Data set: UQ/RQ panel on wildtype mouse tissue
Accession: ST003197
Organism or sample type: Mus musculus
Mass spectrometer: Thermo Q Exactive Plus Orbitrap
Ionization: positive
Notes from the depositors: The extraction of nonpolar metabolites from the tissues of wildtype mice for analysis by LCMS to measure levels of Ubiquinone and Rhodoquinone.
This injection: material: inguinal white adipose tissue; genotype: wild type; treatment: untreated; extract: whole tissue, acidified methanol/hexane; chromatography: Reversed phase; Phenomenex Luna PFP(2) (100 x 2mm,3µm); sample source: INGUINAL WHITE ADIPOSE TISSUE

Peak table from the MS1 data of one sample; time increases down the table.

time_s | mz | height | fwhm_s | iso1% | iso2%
387 | 626.6 | 9.5e3 | 10 | - | -
388 | 766.5 | 2.2e4 | 7 | - | -
388 | 654.6 | 2.1e4 | 5 | - | -
388 | 968.7 | 1.0e4 | 10 | - | -
388 | 706.5 | 9.7e3 | 33 | - | -
388 | 687.5 | 9.1e3 | 48 | - | -
388 | 848.7 | 1.5e4 | 3 | - | -
388 | 652.6 | 1.1e4 | 7 | - | -
388 | 646.7 | 8.8e3 | 11 | - | -
389 | 608.6 | 1.0e4 | 11 | - | -
389 | 950.8 | 3.2e4 | 7 | 75 | -
389 | 636.6 | 2.1e4 | 6 | - | -
389 | 616.6 | 1.8e4 | 12 | - | -
389 | 698.6 | 1.7e4 | 10 | - | -
389 | 743.5 | 9.7e3 | 10 | - | -
390 | 639.6 | 4.2e4 | 5 | - | -
390 | 943.7 | 3.7e4 | 15 | - | -
390 | 833.6 | 1.1e4 | 16 | - | -
390 | 683.6 | 1.1e4 | 4 | - | -
390 | 765.5 | 1.0e4 | 26 | - | -
390 | 609.6 | 9.5e3 | 9 | - | -
390 | 700.5 | 9.2e3 | 6 | - | -
390 | 974.7 | 8.9e3 | 6 | - | -
391 | 641.6 | 3.5e4 | 15 | - | -
391 | 611.6 | 2.7e4 | 17 | - | -
391 | 837.6 | 2.5e4 | 52 | - | -
391 | 654.6 | 2.4e4 | 6 | - | -
391 | 657.5 | 1.9e4 | 8 | - | -
391 | 624.6 | 1.6e4 | 16 | - | -
391 | 958.7 | 1.6e4 | 15 | - | -
391 | 614.8 | 1.3e4 | 33 | - | -
391 | 766.5 | 2.0e4 | 17 | - | -
391 | 694.6 | 1.9e4 | 2 | 64 | -
391 | 975.7 | 1.3e4 | 15 | - | -
391 | 728.5 | 9.4e3 | 15 | - | -
391 | 715.5 | 9.3e3 | 5 | - | -
391 | 989.7 | 9.3e3 | 9 | - | -
391 | 850.7 | 8.9e3 | 18 | - | -
392 | 774.6 | 1.4e4 | 10 | - | -
392 | 646.7 | 8.9e3 | 7 | - | -
393 | 729.5 | 1.1e4 | 7 | - | -
393 | 902.7 | 1.6e4 | 18 | - | -
393 | 625.5 | 1.2e4 | 7 | - | -
394 | 880.6 | 4.9e4 | 16 | - | -
394 | 843.7 | 1.8e4 | 4 | - | -
394 | 771.6 | 1.5e4 | 3 | - | -
394 | 862.8 | 1.4e4 | 4 | - | -
394 | 997.8 | 1.4e4 | 13 | 71 | -
394 | 661.5 | 1.2e4 | 17 | - | -
394 | 714.7 | 1.0e4 | 11 | - | -
394 | 662.7 | 8.9e3 | 11 | - | -
394 | 694.6 | 2.2e4 | 4 | 48 | -
394 | 619.5 | 1.5e4 | 4 | - | -
394 | 981.8 | 1.3e4 | 14 | - | -
395 | 644.5 | 2.4e4 | 14 | - | -
395 | 610.2 | 1.6e4 | 20 | - | -
396 | 959.7 | 1.6e4 | 26 | 70 | -
396 | 659.5 | 1.5e4 | 5 | - | -
396 | 738.5 | 1.0e4 | 18 | - | -
396 | 616.6 | 1.9e4 | 14 | - | -
396 | 830.6 | 1.4e4 | 29 | - | -
396 | 637.6 | 1.3e4 | 10 | - | -
396 | 781.6 | 1.2e4 | 32 | - | -
396 | 913.2 | 1.1e4 | 4 | - | -
396 | 976.8 | 9.8e3 | 10 | - | -
396 | 763.5 | 9.0e3 | 20 | - | -
397 | 857.7 | 3.1e4 | 10 | - | -
397 | 926.8 | 2.3e4 | 7 | - | -
397 | 618.6 | 1.3e4 | 10 | - | -
397 | 637.4 | 1.0e4 | 9 | - | -
397 | 694.6 | 1.9e4 | 2 | 46 | -
397 | 817.6 | 1.2e4 | 7 | - | -
397 | 771.6 | 1.0e4 | 6 | - | -
397 | 656.5 | 1.0e4 | 11 | - | -
397 | 876.7 | 9.2e3 | 9 | - | -
398 | 664.6 | 3.7e4 | 19 | 47 | -
398 | 834.8 | 2.9e4 | 6 | 51 | 28
398 | 851.7 | 2.4e4 | 6 | - | -
398 | 862.8 | 1.9e4 | 4 | - | -
398 | 804.6 | 8.9e3 | 11 | - | -
399 | 624.6 | 1.8e4 | 5 | 52 | -
399 | 675.5 | 1.5e4 | 15 | - | -
399 | 943.7 | 2.6e4 | 4 | - | -
399 | 698.7 | 2.1e4 | 8 | - | -
399 | 688.5 | 1.9e4 | 20 | - | -
399 | 829.6 | 1.6e4 | 4 | - | -
399 | 683.6 | 1.6e4 | 7 | 37 | -
399 | 769.6 | 1.4e4 | 41 | - | -
399 | 843.7 | 1.3e4 | 4 | - | -
400 | 657.5 | 1.7e4 | 4 | - | -
400 | 695.6 | 1.1e4 | 2 | - | -
400 | 646.7 | 1.0e4 | 10 | - | -
400 | 626.6 | 9.5e3 | 5 | - | -
401 | 859.7 | 1.5e4 | 8 | - | -
401 | 774.6 | 1.3e4 | 2 | - | -
402 | 682.6 | 3.3e4 | 4 | - | -
402 | 702.4 | 3.3e4 | 17 | - | -
402 | 686.4 | 2.8e4 | 5 | - | -
402 | 989.7 | 1.8e4 | 12 | - | -
402 | 843.7 | 1.2e4 | 3 | - | -
402 | 743.5 | 1.0e4 | 7 | - | -
403 | 610.6 | 2.3e4 | 4 | - | -
403 | 943.7 | 2.3e4 | 17 | - | -
403 | 964.7 | 2.3e4 | 24 | - | -
403 | 600.5 | 2.1e4 | 12 | - | -
403 | 848.8 | 1.6e4 | 4 | - | -
403 | 656.5 | 1.2e4 | 10 | - | -
404 | 854.7 | 2.1e4 | 6 | - | -
404 | 698.7 | 1.9e4 | 5 | - | -
404 | 954.3 | 1.3e4 | 6 | - | -
404 | 818.6 | 1.1e4 | 28 | - | -
404 | 626.6 | 1.1e4 | 9 | - | -
404 | 973.7 | 3.0e4 | 19 | - | -
404 | 952.8 | 2.3e4 | 9 | - | -
404 | 990.7 | 1.7e4 | 12 | - | -
404 | 657.5 | 1.6e4 | 6 | - | -
404 | 646.8 | 9.1e3 | 3 | - | -
405 | 963.7 | 3.0e4 | 32 | - | -
405 | 920.2 | 1.1e4 | 9 | - | -
405 | 926.8 | 3.9e4 | 9 | - | -
405 | 629.5 | 1.7e4 | 4 | - | -
405 | 682.7 | 1.2e4 | 6 | - | -
405 | 817.6 | 1.1e4 | 4 | - | -
405 | 633.6 | 9.1e3 | 14 | - | -
406 | 677.5 | 3.1e4 | 30 | - | -
406 | 953.7 | 2.4e4 | 9 | - | -
406 | 953.3 | 1.9e4 | 7 | - | -
406 | 974.7 | 1.8e4 | 17 | - | -
406 | 633.5 | 1.2e4 | 11 | - | -
407 | 932.8 | 2.9e4 | 6 | - | -
407 | 928.8 | 2.8e4 | 4 | 54 | -
407 | 940.3 | 2.1e4 | 12 | - | -
407 | 899.2 | 9.3e3 | 7 | - | -
407 | 771.6 | 9.5e3 | 18 | - | -
408 | 804.6 | 9.7e3 | 17 | - | -
408 | 829.6 | 9.4e3 | 12 | - | -
408 | 611.6 | 9.3e3 | 7 | - | -
409 | 652.5 | 2.3e4 | 2 | - | -
409 | 766.5 | 2.0e4 | 13 | 78 | -
409 | 743.5 | 8.9e3 | 2 | - | -
409 | 857.8 | 2.4e4 | 5 | - | -
409 | 657.5 | 1.9e4 | 6 | - | -
409 | 941.3 | 1.7e4 | 11 | - | -
409 | 833.6 | 1.0e4 | 12 | - | -
410 | 653.5 | 1.8e4 | 15 | - | -
410 | 757.6 | 1.7e4 | 30 | - | -
410 | 827.7 | 1.6e4 | 4 | - | -
410 | 979.7 | 1.1e4 | 12 | - | -
410 | 797.6 | 9.3e3 | 5 | - | -
410 | 668.6 | 2.5e4 | 8 | - | -
410 | 613.6 | 2.3e4 | 2 | - | -
410 | 927.2 | 2.1e4 | 12 | 83 | -
411 | 850.8 | 3.1e4 | 7 | - | -
411 | 853.2 | 2.9e4 | 10 | 79 | -
411 | 652.4 | 2.4e4 | 17 | - | -
411 | 610.6 | 1.9e4 | 6 | - | -
411 | 822.7 | 1.5e4 | 5 | - | -
411 | 656.5 | 1.2e4 | 4 | - | -
411 | 643.5 | 9.0e3 | 63 | - | -
412 | 855.2 | 2.5e4 | 10 | - | -
412 | 875.3 | 1.2e4 | 9 | 88 | -
412 | 815.6 | 1.1e4 | 10 | - | -
412 | 915.2 | 1.0e4 | 11 | - | -
412 | 684.4 | 8.8e3 | 47 | - | -
412 | 638.6 | 1.6e4 | 4 | - | -
413 | 667.6 | 3.5e4 | 27 | - | -
413 | 874.3 | 1.1e4 | 8 | - | -
413 | 700.5 | 1.1e4 | 4 | - | -
413 | 657.5 | 1.7e4 | 5 | - | -
413 | 856.2 | 1.5e4 | 10 | - | -
413 | 862.6 | 9.0e3 | 8 | - | -
414 | 811.6 | 2.7e4 | 111 | - | -
414 | 688.5 | 2.1e4 | 87 | - | -
414 | 610.6 | 2.0e4 | 4 | - | -
414 | 833.6 | 1.3e4 | 6 | 60 | -
414 | 807.6 | 1.2e4 | 23 | - | -
414 | 901.2 | 1.1e4 | 9 | - | -
414 | 794.6 | 1.1e4 | 12 | - | -
414 | 633.6 | 1.0e4 | 11 | - | -
414 | 682.8 | 8.8e3 | 9 | - | -
415 | 822.8 | 2.9e4 | 6 | 54 | -
415 | 613.6 | 2.4e4 | 4 | - | -
415 | 631.5 | 2.2e4 | 50 | - | -
415 | 743.5 | 9.6e3 | 4 | - | -
415 | 650.4 | 2.1e4 | 13 | - | -
415 | 779.6 | 9.2e3 | 27 | - | -
416 | 649.4 | 2.8e4 | 63 | - | -
416 | 629.5 | 2.6e4 | 17 | - | -
416 | 815.6 | 1.4e4 | 7 | - | -
416 | 704.5 | 1.4e4 | 28 | - | -
416 | 771.6 | 1.2e4 | 15 | - | -
416 | 968.7 | 1.1e4 | 9 | - | -
416 | 966.7 | 1.1e4 | 31 | - | -
416 | 703.5 | 9.9e3 | 7 | - | -
416 | 728.5 | 9.4e3 | 40 | - | -
417 | 610.6 | 2.6e4 | 4 | - | -
417 | 644.5 | 2.4e4 | 28 | - | -
417 | 600.5 | 2.2e4 | 19 | - | -
417 | 931.8 | 1.9e4 | 6 | - | -
417 | 667.5 | 1.3e4 | 22 | - | -
417 | 817.6 | 1.2e4 | 12 | - | -
417 | 661.5 | 1.2e4 | 9 | - | -
417 | 860.7 | 1.0e4 | 12 | - | -
417 | 805.6 | 9.1e3 | 21 | - | -
417 | 902.2 | 8.9e3 | 4 | - | -
417 | 888.7 | 1.8e4 | 10 | - | -
418 | 914.2 | 1.5e4 | 13 | - | -
418 | 774.6 | 1.4e4 | 6 | - | -
418 | 852.7 | 9.1e3 | 12 | - | -
418 | 613.6 | 2.9e4 | 8 | - | -
418 | 696.7 | 2.4e4 | 5 | 66 | -
418 | 638.6 | 2.2e4 | 6 | - | -
419 | 901.8 | 3.1e4 | 6 | - | -
419 | 657.5 | 1.9e4 | 6 | - | -
419 | 774.6 | 1.2e4 | 6 | - | -
420 | 626.7 | 1.7e4 | 11 | 51 | -
420 | 850.7 | 1.1e4 | 9 | - | -
420 | 628.5 | 2.3e4 | 30 | - | -
420 | 926.8 | 1.6e4 | 4 | - | -
420 | 611.6 | 9.5e3 | 13 | - | -
421 | 697.6 | 1.2e4 | 6 | 51 | -
421 | 656.5 | 1.1e4 | 4 | - | -
421 | 646.8 | 1.1e4 | 25 | - | -
422 | 686.4 | 2.9e4 | 13 | - | -
422 | 857.7 | 2.2e4 | 10 | - | -
422 | 855.7 | 1.5e4 | 4 | - | -
422 | 674.5 | 1.4e4 | 54 | - | -
422 | 771.6 | 1.1e4 | 7 | - | -
422 | 862.6 | 1.1e4 | 31 | - | -
422 | 639.6 | 9.7e3 | 8 | - | -
422 | 615.6 | 4.4e4 | 24 | 47 | -
422 | 604.6 | 1.6e4 | 3 | - | -
422 | 815.6 | 1.2e4 | 6 | - | -
422 | 852.7 | 9.7e3 | 14 | - | -
423 | 829.6 | 1.5e4 | 12 | - | -
423 | 610.6 | 2.3e4 | 8 | - | -
424 | 882.7 | 3.8e4 | 28 | - | -
424 | 904.8 | 1.9e4 | 10 | - | -
424 | 659.5 | 1.8e4 | 18 | - | -
424 | 862.8 | 1.5e4 | 3 | - | -
424 | 873.7 | 1.2e4 | 4 | - | -
424 | 656.5 | 1.0e4 | 7 | - | -
425 | 970.7 | 1.3e4 | 30 | - | -
425 | 668.6 | 3.0e4 | 14 | - | -
425 | 914.8 | 2.2e4 | 3 | - | -
425 | 978.7 | 1.4e4 | 11 | - | -
425 | 697.6 | 1.2e4 | 6 | - | -
426 | 638.6 | 2.0e4 | 20 | - | -
426 | 661.5 | 1.3e4 | 15 | - | -
426 | 774.5 | 1.1e4 | 4 | - | -
426 | 794.6 | 9.9e3 | 6 | - | -
426 | 743.5 | 9.6e3 | 44 | - | -
426 | 702.4 | 4.1e4 | 32 | 34 | 25
426 | 943.7 | 2.6e4 | 15 | - | -
426 | 842.7 | 2.5e4 | 25 | - | -
426 | 961.7 | 2.1e4 | 16 | 69 | -
426 | 652.5 | 1.2e4 | 6 | - | -
426 | 698.7 | 1.1e4 | 6 | - | -
426 | 782.7 | 1.0e4 | 12 | - | -
427 | 665.5 | 4.4e4 | 49 | - | -
427 | 689.5 | 1.3e4 | 18 | - | -
427 | 977.7 | 1.3e4 | 24 | - | -
427 | 873.8 | 9.9e3 | 6 | - | -
428 | 905.8 | 4.2e4 | 10 | - | -
429 | 657.5 | 1.9e4 | 8 | - | -
429 | 829.6 | 1.6e4 | 5 | - | -
429 | 774.6 | 1.3e4 | 4 | - | -
429 | 815.6 | 1.1e4 | 20 | - | -
429 | 979.7 | 1.1e4 | 15 | - | -
429 | 798.6 | 1.0e4 | 39 | - | -
429 | 818.6 | 9.7e3 | 30 | - | -
429 | 668.6 | 2.9e4 | 2 | - | -
430 | 686.4 | 2.9e4 | 7 | - | -
430 | 604.6 | 2.1e4 | 2 | - | -
431 | 879.8 | 4.6e4 | 9 | 62 | -
431 | 862.8 | 4.0e4 | 9 | 46 | 28
431 | 887.7 | 3.9e4 | 183 | - | -
431 | 906.8 | 2.5e4 | 8 | - | -
431 | 840.7 | 2.5e4 | 14 | - | -
431 | 928.7 | 2.4e4 | 24 | - | -
431 | 610.6 | 2.4e4 | 5 | - | -
431 | 628.5 | 2.4e4 | 13 | - | -
431 | 675.5 | 2.1e4 | 83 | - | -
431 | 771.6 | 1.4e4 | 7 | - | -
431 | 817.5 | 1.1e4 | 23 | - | -
431 | 844.7 | 1.1e4 | 21 | - | -
431 | 780.6 | 1.0e4 | 10 | - | -
431 | 756.6 | 9.1e3 | 6 | - | -
431 | 656.5 | 1.2e4 | 12 | - | -
431 | 700.5 | 9.9e3 | 18 | - | -
431 | 633.6 | 9.6e3 | 6 | - | -
432 | 601.5 | 2.7e4 | 2 | - | -
432 | 626.7 | 2.3e4 | 6 | - | -
432 | 629.5 | 2.0e4 | 18 | - | -
432 | 659.5 | 1.4e4 | 4 | - | -
432 | 687.4 | 1.4e4 | 12 | - | -
432 | 836.8 | 1.4e4 | 7 | - | -
432 | 633.5 | 1.2e4 | 11 | - | -
432 | 714.7 | 9.1e3 | 10 | - | -
432 | 860.7 | 8.9e3 | 8 | - | -
433 | 857.7 | 3.7e4 | 18 | 69 | -
433 | 944.7 | 1.7e4 | 22 | - | -
433 | 875.8 | 1.5e4 | 7 | - | -
433 | 851.7 | 9.8e3 | 20 | - | -
433 | 880.7 | 2.4e4 | 4 | - | -
433 | 853.7 | 2.2e4 | 6 | 60 | -
433 | 829.6 | 1.2e4 | 6 | - | -
434 | 841.7 | 3.4e4 | 60 | - | -
434 | 604.6 | 2.3e4 | 3 | - | -
434 | 601.6 | 1.4e4 | 2 | - | -
434 | 627.7 | 1.2e4 | 7 | - | -
435 | 902.8 | 3.3e4 | 3 | - | -
435 | 774.6 | 1.6e4 | 10 | - | -
435 | 876.8 | 1.1e4 | 6 | - | -
435 | 697.6 | 1.0e4 | 10 | - | -
435 | 852.7 | 9.9e3 | 7 | - | -
436 | 646.8 | 1.2e4 | 14 | - | -
436 | 611.6 | 9.5e3 | 12 | - | -
437 | 876.8 | 2.4e4 | 3 | - | -
437 | 610.2 | 1.2e4 | 35 | - | -
438 | 904.7 | 1.7e4 | 8 | - | -
438 | 771.6 | 1.3e4 | 10 | - | -
438 | 686.4 | 2.9e4 | 15 | - | -
438 | 657.5 | 2.1e4 | 4 | - | -
438 | 659.5 | 1.8e4 | 7 | - | -
438 | 856.7 | 1.6e4 | 23 | - | -
438 | 816.6 | 1.2e4 | 36 | - | -
439 | 610.6 | 2.2e4 | 10 | - | -
439 | 601.5 | 2.1e4 | 18 | - | -
439 | 843.7 | 1.8e4 | 4 | - | -
439 | 731.5 | 1.6e4 | 9 | - | -
439 | 755.6 | 1.5e4 | 8 | 64 | -
439 | 677.5 | 4.0e4 | 20 | - | -
439 | 943.7 | 2.5e4 | 6 | - | -
439 | 838.6 | 1.8e4 | 14 | - | -
439 | 812.6 | 1.6e4 | 9 | - | -
439 | 817.6 | 1.2e4 | 16 | - | -
439 | 860.7 | 9.9e3 | 3 | - | -
439 | 698.7 | 9.0e3 | 14 | - | -
440 | 610.6 | 2.1e4 | 4 | - | -
440 | 955.3 | 2.0e4 | 8 | - | -
440 | 835.6 | 2.0e4 | 108 | - | -
440 | 657.5 | 1.6e4 | 2 | - | -
440 | 704.5 | 1.1e4 | 20 | - | -
440 | 993.7 | 1.0e4 | 15 | - | -
441 | 928.8 | 3.8e4 | 6 | 73 | -
441 | 976.8 | 2.2e4 | 12 | - | -
441 | 757.6 | 1.5e4 | 20 | - | -
441 | 829.6 | 1.4e4 | 7 | - | -
441 | 640.4 | 1.0e4 | 21 | - | -
441 | 955.8 | 2.4e4 | 12 | 51 | -
441 | 991.7 | 1.7e4 | 13 | - | -
441 | 715.5 | 9.0e3 | 31 | - | -
442 | 685.4 | 4.0e4 | 3 | - | -
442 | 992.7 | 2.0e4 | 11 | - | -
442 | 774.6 | 1.4e4 | 7 | - | -
442 | 843.7 | 1.4e4 | 5 | - | -
442 | 956.3 | 1.2e4 | 7 | - | -
442 | 878.8 | 2.2e4 | 2 | - | -
442 | 656.5 | 1.1e4 | 8 | - | -
443 | 659.5 | 1.5e4 | 2 | - | -
443 | 968.7 | 1.3e4 | 17 | - | -
444 | 668.6 | 2.1e4 | 4 | - | -
444 | 975.8 | 3.1e4 | 14 | - | -
444 | 610.6 | 2.2e4 | 6 | - | -
444 | 773.6 | 2.2e4 | 39 | - | -
444 | 696.6 | 1.7e4 | 6 | - | -
444 | 888.8 | 1.5e4 | 11 | - | -
444 | 729.5 | 1.1e4 | 10 | - | -
444 | 714.7 | 9.1e3 | 5 | - | -
444 | 682.8 | 8.9e3 | 8 | - | -
445 | 965.7 | 3.1e4 | 23 | 84 | -
445 | 942.3 | 2.5e4 | 12 | 61 | -
445 | 954.8 | 2.1e4 | 17 | - | -
445 | 659.5 | 1.7e4 | 5 | - | -
445 | 757.6 | 1.7e4 | 14 | - | -
445 | 829.6 | 1.3e4 | 4 | - | -
445 | 656.5 | 1.2e4 | 5 | - | -
445 | 745.6 | 1.1e4 | 27 | - | -
445 | 981.7 | 1.0e4 | 9 | - | -
445 | 942.8 | 3.0e4 | 16 | 90 | -
445 | 771.6 | 1.3e4 | 7 | - | -
445 | 798.6 | 1.0e4 | 19 | - | -
446 | 651.5 | 3.6e4 | 20 | - | -
446 | 804.6 | 1.0e4 | 30 | - | -
447 | 653.5 | 3.0e4 | 18 | 43 | -
447 | 668.6 | 2.1e4 | 3 | - | -
447 | 843.7 | 1.4e4 | 5 | - | -
447 | 602.5 | 1.1e4 | 3 | - | -
447 | 652.4 | 3.6e4 | 18 | - | -
447 | 901.7 | 2.8e4 | 10 | - | -
447 | 619.5 | 2.2e4 | 4 | - | -
447 | 929.3 | 2.1e4 | 9 | 65 | -
447 | 657.5 | 1.9e4 | 3 | - | -
447 | 957.7 | 1.4e4 | 71 | - | -
447 | 829.6 | 1.3e4 | 4 | - | -
447 | 815.6 | 1.3e4 | 12 | - | -
447 | 661.5 | 1.2e4 | 9 | - | -
447 | 633.6 | 8.8e3 | 13 | - | -
448 | 850.8 | 3.8e4 | 4 | - | -
